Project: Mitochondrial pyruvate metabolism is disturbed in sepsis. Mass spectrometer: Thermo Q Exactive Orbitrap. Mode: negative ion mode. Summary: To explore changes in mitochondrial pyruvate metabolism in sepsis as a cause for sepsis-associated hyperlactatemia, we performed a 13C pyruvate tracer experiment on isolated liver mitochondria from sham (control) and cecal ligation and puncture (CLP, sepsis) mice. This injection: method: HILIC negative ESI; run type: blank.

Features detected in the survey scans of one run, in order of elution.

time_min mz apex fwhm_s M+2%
1.74 302.232 4.4e6 5 -
1.74 158.119 4.1e6 13 -
1.74 119.035 2.2e6 56 -
1.74 186.077 5.2e5 11 -
1.74 288.217 4.9e5 5 -
1.74 262.115 4.4e5 6 -
1.74 130.087 4.1e5 15 -
1.74 345.224 3.3e5 4 -
1.75 166.087 3.5e6 30 -
1.75 174.113 8.4e5 13 -
1.75 318.227 4.5e5 13 -
1.77 159.122 3.7e5 11 -
1.78 153.056 8.1e5 26 -
1.79 130.944 6.7e6 6 -
1.79 116.921 1.7e6 16 -
1.79 117.919 4.3e5 16 -
1.80 113.926 8.0e5 16 -
1.82 368.152 4.5e5 11 -
1.82 223.020 3.8e5 15 -
1.84 147.030 3.5e5 4 -
1.84 223.061 3.3e5 26 -
1.85 101.024 4.9e6 176 -
1.85 131.035 3.2e6 180 -
1.85 75.009 2.9e6 27 -
1.85 119.035 2.7e6 6 -
1.85 195.066 6.8e5 32 -
1.85 167.091 3.2e5 22 -
1.88 119.035 2.6e6 27 -
1.88 147.030 3.5e5 6 -
1.93 141.017 1.0e7 8 -
1.94 412.932 7.4e5 46 -
1.95 116.929 7.6e6 2 -
1.96 94.030 1.7e6 177 -
1.97 115.921 5.3e6 3 -
1.97 410.937 5.1e5 50 -
1.98 116.929 9.1e6 5 -
1.98 411.934 1.1e6 45 -
1.98 147.030 3.1e5 6 -
1.99 397.919 3.2e5 45 -
2.00 448.899 5.0e5 65 -
